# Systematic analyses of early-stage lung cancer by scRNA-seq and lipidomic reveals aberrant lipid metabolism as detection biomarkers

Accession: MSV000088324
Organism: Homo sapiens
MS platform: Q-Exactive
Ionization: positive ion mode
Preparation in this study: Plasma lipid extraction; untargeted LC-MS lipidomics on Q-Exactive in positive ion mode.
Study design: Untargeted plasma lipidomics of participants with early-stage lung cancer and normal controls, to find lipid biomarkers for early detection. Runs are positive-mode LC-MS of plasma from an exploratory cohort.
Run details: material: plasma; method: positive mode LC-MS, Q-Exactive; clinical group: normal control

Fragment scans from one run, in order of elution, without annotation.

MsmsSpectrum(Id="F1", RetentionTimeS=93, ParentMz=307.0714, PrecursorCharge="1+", mz=[183.042,201.053,82.990,265.024,229.003,83.050,247.013,71.050,119.071,101.060,165.031,117.010,135.021,153.031,149.024,147.021,184.045,137.081,307.070,202.057,89.060,266.027], I=[1000,738,502,469,382,351,345,284,277,194,174,161,147,102,91,57,48,47,47,37,26,20])

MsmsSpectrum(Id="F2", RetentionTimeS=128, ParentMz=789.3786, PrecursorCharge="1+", mz=[437.194,438.197,375.178,91.933,184.074,104.108,86.097,59.061,437.242,525.885,715.077,548.315], I=[1000,146,125,58,45,39,17,17,13,11,11,10])

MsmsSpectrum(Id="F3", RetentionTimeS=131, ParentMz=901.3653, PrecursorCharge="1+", mz=[487.163,488.166,437.194,438.196,181.026], I=[1000,137,116,23,11])

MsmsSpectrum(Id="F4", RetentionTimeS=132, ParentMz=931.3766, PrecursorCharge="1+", mz=[517.174,518.177,437.194,438.199,195.042], I=[1000,153,140,25,24])

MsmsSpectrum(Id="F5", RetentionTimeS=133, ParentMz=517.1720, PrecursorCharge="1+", mz=[517.174,102.128,103.132,132.139,60.082,195.042,119.086,88.113,59.061,130.160,85.102,91.934,393.181], I=[1000,829,70,41,34,33,29,14,14,14,10,10,10])

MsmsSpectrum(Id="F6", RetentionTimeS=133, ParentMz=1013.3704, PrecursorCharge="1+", mz=[517.174,549.200,487.163,519.188,518.177,550.204,488.166,127.016,189.032,520.196,195.042,323.138,249.051,517.231,517.256,219.040,549.271,227.068,91.932], I=[1000,920,498,348,335,128,68,54,48,42,26,25,23,15,14,14,13,13,12])

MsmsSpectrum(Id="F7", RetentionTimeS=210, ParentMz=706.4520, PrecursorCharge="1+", mz=[259.170,203.107,59.061,260.173,91.931,57.071,88.113,259.149,175.017,188.084,219.174,189.032,116.145,163.039,219.103,671.413,349.096,612.129,567.852], I=[1000,173,112,103,52,37,18,17,16,15,14,13,13,12,12,11,11,11,10])

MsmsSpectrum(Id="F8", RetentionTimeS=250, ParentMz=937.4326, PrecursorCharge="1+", mz=[301.142,659.290,660.288,91.931,302.144,104.107,86.098,348.914,255.115], I=[1000,994,219,198,84,67,38,37,34])

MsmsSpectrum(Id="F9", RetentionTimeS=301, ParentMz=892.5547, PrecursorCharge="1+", mz=[219.102,259.170,163.039,91.932,104.108,203.107,184.074,260.173,892.553,220.106,219.122,219.175,546.351,86.097,745.395,188.084,73.029,89.061,653.685,434.449,278.845], I=[1000,753,475,261,240,218,170,106,53,53,52,51,44,43,39,34,34,30,28,28,25])

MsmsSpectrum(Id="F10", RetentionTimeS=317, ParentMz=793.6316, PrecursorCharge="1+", mz=[184.074,250.178,81.019,221.175,266.173,94.027,408.309,86.097,236.162,362.304,406.294,178.120,125.000,185.078,206.152,222.182,150.089,251.182,164.105,775.567,192.136,220.167], I=[1000,646,489,413,239,200,180,157,112,101,92,87,86,80,75,73,68,68,66,51,50,49])

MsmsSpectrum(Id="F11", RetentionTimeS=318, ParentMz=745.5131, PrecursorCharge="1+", mz=[313.205,415.237,331.216,59.061,295.194,369.231,387.243,314.209,416.241,699.508,332.219,607.463,625.476,149.012,131.002,184.073,336.222,354.231,56.966,73.029,296.198,433.248], I=[1000,498,460,224,207,97,97,86,69,60,46,41,33,30,30,28,20,20,19,18,17,11])

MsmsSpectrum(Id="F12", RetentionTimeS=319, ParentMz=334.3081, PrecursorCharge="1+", mz=[334.308,91.933,91.927,80.949,141.001,158.028,147.081,149.023,280.193,113.020], I=[1000,341,112,110,94,90,86,79,48,43])

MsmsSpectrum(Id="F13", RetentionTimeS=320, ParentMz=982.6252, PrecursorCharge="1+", mz=[259.169,203.107,260.173,219.102,184.074,163.039,188.084,219.174,555.224,86.097,389.160,611.286,499.160,175.112,204.111,874.518], I=[1000,239,108,65,57,45,42,29,28,24,18,18,14,13,13,12])

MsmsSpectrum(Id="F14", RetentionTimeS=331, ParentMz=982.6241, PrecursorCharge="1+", mz=[259.170,203.107,184.074,91.929,260.173,91.935,86.097,802.655,483.886,124.999,203.091,297.015], I=[1000,218,212,136,127,51,36,34,33,31,31,28])

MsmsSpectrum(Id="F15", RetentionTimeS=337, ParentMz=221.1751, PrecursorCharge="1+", mz=[98.976,116.986,134.997,81.019,158.013,94.027,135.033,164.107,140.002,117.023,158.049,119.050,178.122,58.066,91.931,163.039,56.966,104.108,90.977,108.043,135.044,165.111], I=[1000,781,461,312,278,189,170,151,122,83,71,66,65,63,57,55,52,47,46,42,28,23])

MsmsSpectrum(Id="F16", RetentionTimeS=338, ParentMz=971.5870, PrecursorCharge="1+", mz=[971.587,184.074,693.400,529.277,91.931,719.415,107.957,369.205,443.241,86.097,219.175,301.178,385.201,259.171,459.241,107.948,108.068,694.399,299.164,125.001,357.207,720.424], I=[1000,132,62,57,44,42,39,39,34,31,30,28,25,20,20,20,19,18,18,16,16,15])

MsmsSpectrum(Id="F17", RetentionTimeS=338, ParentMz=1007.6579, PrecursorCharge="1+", mz=[184.074,86.097,91.928,125.000,91.934,1007.652,80.948,432.968,553.150,110.983,141.880,72.082], I=[1000,290,180,156,128,42,38,33,33,30,29,28])

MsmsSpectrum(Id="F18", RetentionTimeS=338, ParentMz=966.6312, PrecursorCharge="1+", mz=[259.169,203.107,260.173,188.084,184.074,637.410,204.110,539.225,175.112], I=[1000,193,112,38,30,18,14,14,12])

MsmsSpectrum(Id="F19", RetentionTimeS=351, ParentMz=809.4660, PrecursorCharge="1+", mz=[59.061,184.074,91.929,809.458,91.935,679.888,270.771,192.993,86.097,84.988,83.903], I=[1000,263,261,231,90,52,48,45,38,38,36])

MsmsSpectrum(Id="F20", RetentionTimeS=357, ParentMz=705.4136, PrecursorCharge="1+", mz=[59.061,184.075,91.933,220.850,158.998,284.035], I=[1000,312,142,33,31,30])

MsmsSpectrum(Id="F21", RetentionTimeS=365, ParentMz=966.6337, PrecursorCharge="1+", mz=[259.170,219.102,163.039,184.074,203.107,219.175,260.173,220.106,163.112,876.535,745.392,86.097,188.084,306.251,504.235,219.081,149.060,198.953,159.902,138.082,83.978,206.021], I=[1000,931,529,405,235,176,115,105,58,51,46,42,41,40,38,37,29,28,27,27,27,26])

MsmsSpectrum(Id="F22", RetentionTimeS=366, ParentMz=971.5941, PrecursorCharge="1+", mz=[184.074,897.516,898.516,86.097,91.930,858.452,125.000,219.175,859.454,915.508,896.503,869.508,857.439,897.358,185.078,953.559,645.556,103.917,810.276,262.777,145.094,95.905], I=[1000,601,271,220,189,145,133,97,90,84,74,51,37,29,28,28,24,23,23,21,20,20])

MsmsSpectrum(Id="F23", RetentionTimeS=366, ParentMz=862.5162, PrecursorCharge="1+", mz=[184.074,86.097,125.000,91.932,60.082,719.885,371.351,126.004,141.162,858.790,185.077,73.029,300.097,96.065], I=[1000,230,93,53,31,18,17,17,17,16,16,16,13,13])

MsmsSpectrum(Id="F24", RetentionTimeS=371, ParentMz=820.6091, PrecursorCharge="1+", mz=[184.074,86.097,125.000,802.594,784.578,185.078,566.929,530.436,820.606,104.108,91.933,112.050,149.824,188.240,184.109,60.082,87.101,71.074], I=[1000,202,111,39,38,30,23,23,23,21,21,20,18,18,16,16,16,16])

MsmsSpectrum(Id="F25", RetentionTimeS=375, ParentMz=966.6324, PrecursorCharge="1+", mz=[259.170,203.107,260.173,184.074,219.174,219.103,91.932,188.084,161.096,163.112,204.111,803.470,841.522,175.112], I=[1000,198,105,76,58,35,33,31,13,13,11,11,11,10])

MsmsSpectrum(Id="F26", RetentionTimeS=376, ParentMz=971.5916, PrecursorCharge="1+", mz=[184.074,971.586,86.097,91.930,938.596,369.204,125.000,185.077,939.577,301.178,897.510,219.174,677.394,443.236,865.693,637.338,107.956,237.184,481.755,83.945,95.123,182.843], I=[1000,540,209,156,121,97,81,80,75,38,37,36,33,28,22,20,19,19,19,18,18,17])

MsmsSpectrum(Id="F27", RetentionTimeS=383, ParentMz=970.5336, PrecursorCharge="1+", mz=[184.074,970.533,86.097,125.000,185.078,91.933,104.108,820.617,401.987,71.073,219.174,353.299,152.892,231.246,162.025,73.911,80.114], I=[1000,201,179,132,106,56,29,18,13,13,13,13,12,12,11,11,11])

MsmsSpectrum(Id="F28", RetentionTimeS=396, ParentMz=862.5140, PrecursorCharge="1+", mz=[184.074,86.097,862.511,125.000,60.082,185.077,71.074,91.929,104.107], I=[1000,197,101,97,35,31,18,14,13])

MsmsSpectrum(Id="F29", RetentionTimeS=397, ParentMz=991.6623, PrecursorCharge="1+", mz=[184.074,86.097,125.000,699.517,185.077,91.930,954.544,104.107,700.515,71.074,956.547,146.982,953.563,955.559,534.805,771.429,360.409,186.078,669.207,91.896,135.861,69.070], I=[1000,263,121,99,51,48,27,24,23,22,22,21,20,17,16,14,14,14,14,13,12,11])

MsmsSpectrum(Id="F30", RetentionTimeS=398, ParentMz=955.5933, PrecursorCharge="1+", mz=[955.593,184.074,219.175,369.204,86.097,677.405,301.178,125.000,443.241,703.420,427.248,678.403,259.168,185.077,473.254,631.403,91.930,357.204,260.174,370.209,899.539,371.221], I=[1000,308,72,72,66,60,49,40,34,24,21,21,20,19,18,12,12,11,10,6,6,6])

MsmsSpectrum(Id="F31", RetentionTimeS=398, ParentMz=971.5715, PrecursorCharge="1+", mz=[184.074,971.568,86.097,125.000,897.512,185.077,938.585,898.521,219.174,71.074,104.107,107.954,91.933,858.453,98.985,896.519,915.522,369.206,859.469], I=[1000,606,207,132,81,57,39,35,27,23,21,20,18,18,17,17,15,15,13])

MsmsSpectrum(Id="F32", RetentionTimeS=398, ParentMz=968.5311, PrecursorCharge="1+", mz=[184.074,86.097,968.531,259.169,125.000,260.173,185.077,219.102,203.107,104.107,219.174,932.528,71.073,98.985,163.039,931.484], I=[1000,208,157,156,114,81,43,36,31,23,23,22,19,17,16,14])

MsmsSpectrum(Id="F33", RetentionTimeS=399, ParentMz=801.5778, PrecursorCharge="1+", mz=[341.237,443.268,359.247,323.225,342.240,415.273,397.263,444.272,755.571,663.526,360.251,324.228,149.012,681.536,184.074,131.002,364.251,489.310,756.571,56.966,175.046,416.275], I=[1000,431,297,271,112,76,71,67,46,43,33,32,30,29,29,22,22,16,16,16,16,14])

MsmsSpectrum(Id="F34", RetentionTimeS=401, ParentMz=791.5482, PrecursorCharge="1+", mz=[341.237,359.247,323.226,415.274,342.241,184.074,397.263,755.571,433.239,663.525,681.535,360.251,324.229,756.575,791.551,149.012,364.253,56.966,664.528,131.002,86.097,682.536], I=[1000,280,262,130,112,112,93,88,72,70,70,41,34,33,32,30,29,25,23,23,20,19])

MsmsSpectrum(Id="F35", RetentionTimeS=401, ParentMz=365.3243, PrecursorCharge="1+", mz=[365.324,99.063,291.288,81.053,63.042,91.929,100.067,323.124,88.113], I=[1000,121,24,21,18,10,6,5,5])

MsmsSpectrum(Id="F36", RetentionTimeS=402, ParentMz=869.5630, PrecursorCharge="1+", mz=[341.237,511.256,359.247,397.263,323.226,342.241,184.074,512.259,415.275,360.250,91.931,324.229,398.265,869.555,149.012,529.265,86.097,131.002,755.570,104.108,364.251,112.992], I=[1000,540,279,244,237,101,79,79,71,35,32,32,30,29,28,26,25,21,20,17,10,10])

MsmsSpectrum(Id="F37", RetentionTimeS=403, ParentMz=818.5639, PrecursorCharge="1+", mz=[341.237,460.258,359.247,323.225,342.240,461.264,458.287,343.241,149.012,360.251,459.289,193.998,397.264,324.228,184.074,131.002,818.568,415.274,478.273,364.253,345.230,361.252], I=[1000,589,329,263,187,76,62,54,52,51,46,42,41,36,35,30,30,28,27,22,20,19])

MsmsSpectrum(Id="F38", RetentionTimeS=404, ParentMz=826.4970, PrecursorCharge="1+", mz=[826.504,329.243,184.074,432.193,88.998,341.237,91.933,330.246,86.097,450.202,476.218,91.927,637.382,753.473,456.193,104.108,400.285,628.887,81.071,433.195,143.979,718.991], I=[1000,883,301,249,230,167,146,121,119,99,58,55,52,50,38,36,32,32,32,31,31,31])

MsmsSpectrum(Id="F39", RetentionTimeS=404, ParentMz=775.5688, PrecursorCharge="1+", mz=[399.296,361.282,568.430,151.001,389.274,568.932,665.557,400.297,169.012,739.599,184.074,343.269,237.137,133.035,362.283,341.235,389.773,666.555,228.130,417.305,246.141,398.278], I=[1000,728,419,384,300,280,269,229,214,193,185,176,163,153,153,147,130,109,98,97,88,86])

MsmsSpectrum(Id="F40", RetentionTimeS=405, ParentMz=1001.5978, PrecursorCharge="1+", mz=[643.293,259.169,644.297,184.074,203.107,260.173,86.097,381.297,125.000,188.084,204.111,341.236,684.322,927.516,635.397,104.108], I=[1000,361,210,131,80,72,43,28,20,17,17,13,12,12,11,11])

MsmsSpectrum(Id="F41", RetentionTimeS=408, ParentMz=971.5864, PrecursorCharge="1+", mz=[184.074,971.585,86.097,897.513,125.000,898.512,938.584,219.175,858.458,91.932,185.077,939.583,369.204,896.512,869.516,104.107,301.177,859.453,915.511,857.438,677.392,71.074], I=[1000,478,219,218,110,103,90,69,63,59,53,43,43,42,41,35,35,33,30,29,28,18])

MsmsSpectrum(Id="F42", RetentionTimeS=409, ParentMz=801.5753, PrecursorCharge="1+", mz=[341.237,443.268,323.226,359.247,342.240,415.273,397.264,444.271,755.575,663.526,681.533,360.251,364.252,324.228,184.074,56.966,149.012,131.002,489.310,112.992,416.276,756.572], I=[1000,418,294,281,125,87,78,62,46,45,32,31,28,27,27,26,25,24,17,17,16,16])

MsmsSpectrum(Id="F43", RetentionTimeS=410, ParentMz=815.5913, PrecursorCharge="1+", mz=[341.237,457.284,359.247,323.224,184.074,342.240,194.154,415.275,458.288,86.097,397.263,90.977,755.577,91.934,131.002,631.484,91.928,681.537,195.158,125.000,632.491,364.253], I=[1000,596,313,266,183,124,87,86,84,57,54,43,37,30,24,24,24,22,21,21,21,20])

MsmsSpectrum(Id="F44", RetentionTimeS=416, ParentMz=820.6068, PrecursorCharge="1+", mz=[184.074,86.097,125.000,91.930,784.574,802.593,59.061,60.082,69.070,352.098,93.970,368.759], I=[1000,177,115,67,33,29,27,21,17,15,15,15])

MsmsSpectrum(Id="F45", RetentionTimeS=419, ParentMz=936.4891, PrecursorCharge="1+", mz=[184.074,86.097,936.499,125.000,91.933,185.077,912.534,506.060,695.380,311.120,298.353,282.957,103.136,67.054,123.951], I=[1000,226,148,116,73,41,27,22,21,20,19,18,17,16,16])

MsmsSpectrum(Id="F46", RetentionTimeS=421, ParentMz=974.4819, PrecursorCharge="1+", mz=[184.074,86.097,91.933,125.000,974.472,185.077,91.927,71.074,648.533,887.505,456.207,300.354,88.933,157.965,192.875], I=[1000,253,146,122,115,74,37,28,22,22,21,20,19,18,17])

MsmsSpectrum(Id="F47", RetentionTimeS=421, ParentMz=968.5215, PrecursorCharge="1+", mz=[184.074,86.097,125.000,185.077,259.170,260.173,91.931,548.802,746.378,910.413,653.770,71.074,454.068,535.579], I=[1000,205,126,83,72,60,23,20,19,18,17,16,16,14])

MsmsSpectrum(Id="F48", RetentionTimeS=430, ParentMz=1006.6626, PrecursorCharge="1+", mz=[184.074,163.111,219.174,107.050,86.097,415.175,709.324,377.195,765.378,321.134,469.182,125.000,149.060,821.445,599.322,83.050,525.246,803.428,91.932,267.124,602.446,170.108], I=[1000,344,335,256,224,153,148,146,144,137,133,130,118,111,62,58,57,42,41,39,37,34])

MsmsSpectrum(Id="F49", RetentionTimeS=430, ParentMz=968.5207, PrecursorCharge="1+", mz=[184.074,86.097,125.000,91.933,185.077,91.927,259.170,933.535,98.985,894.571,260.175,932.536,86.036,394.803], I=[1000,252,113,101,63,39,32,25,23,22,18,18,15,15])

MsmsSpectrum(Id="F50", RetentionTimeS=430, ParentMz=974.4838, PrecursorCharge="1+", mz=[184.074,86.097,974.484,125.000,91.931,185.078,71.074,104.108,250.854,347.852], I=[1000,218,201,149,84,23,20,18,15,13])

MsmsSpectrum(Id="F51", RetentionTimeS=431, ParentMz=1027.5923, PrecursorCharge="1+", mz=[184.074,1027.600,86.097,91.931,125.000,992.459,990.495,426.895,912.643,746.475,270.098,448.894,136.964], I=[1000,328,252,177,114,43,37,35,35,33,29,28,27])

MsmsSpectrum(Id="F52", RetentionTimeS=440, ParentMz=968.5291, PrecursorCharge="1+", mz=[184.074,86.097,968.529,125.000,932.538,259.171,185.078,260.173,931.538,933.504,723.097,406.054,71.074,150.981,87.101], I=[1000,223,120,86,47,26,22,18,15,14,14,13,13,12,12])

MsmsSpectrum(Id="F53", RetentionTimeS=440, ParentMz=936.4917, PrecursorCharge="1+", mz=[184.074,86.097,936.497,125.000,73.029,185.077,91.932,917.512,138.958,268.879,444.693], I=[1000,210,182,168,32,31,26,25,24,22,22])

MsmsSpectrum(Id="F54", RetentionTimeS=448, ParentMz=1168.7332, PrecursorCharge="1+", mz=[259.169,203.107,260.173,219.102,163.039,219.175,91.928,188.084,184.074,1168.717,91.935,703.267,815.392,759.335,204.111,163.111,161.096,275.168,86.097,107.049,874.635], I=[1000,230,114,80,76,64,62,61,50,33,21,20,18,17,14,13,13,12,12,11,11])

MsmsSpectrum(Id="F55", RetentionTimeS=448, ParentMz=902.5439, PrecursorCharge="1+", mz=[184.074,86.097,125.000,902.531,185.076,870.494,421.686,104.108,246.952,91.929,144.045], I=[1000,222,124,81,30,28,20,20,20,18,17])

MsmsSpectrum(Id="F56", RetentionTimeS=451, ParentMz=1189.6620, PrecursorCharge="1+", mz=[1189.667,91.929,184.074,312.713,361.375,153.126,215.084,178.081,239.744,128.107,197.944,175.881], I=[1000,198,145,39,36,34,32,31,31,30,28,26])

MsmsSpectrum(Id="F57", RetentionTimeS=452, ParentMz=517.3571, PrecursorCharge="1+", mz=[59.061,251.198,405.324,363.325,57.071,140.107,355.285,91.928,91.934,88.113,85.102,356.286], I=[1000,111,55,51,34,31,18,17,16,12,12,11])

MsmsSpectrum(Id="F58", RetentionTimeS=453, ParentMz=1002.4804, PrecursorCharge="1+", mz=[184.074,1002.479,86.097,125.000,198.090,185.077,71.074,308.749,307.810,69.943], I=[1000,281,270,133,82,47,23,21,21,18])

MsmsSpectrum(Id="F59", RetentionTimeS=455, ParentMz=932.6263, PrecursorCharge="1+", mz=[259.170,203.107,184.074,91.931,260.173,188.084,86.097,125.000], I=[1000,161,108,96,73,23,17,13])

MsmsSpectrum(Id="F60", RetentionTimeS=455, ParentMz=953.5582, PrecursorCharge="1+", mz=[184.074,953.557,86.097,91.933,125.000,185.078,914.049,826.911], I=[1000,488,258,122,113,34,33,33])
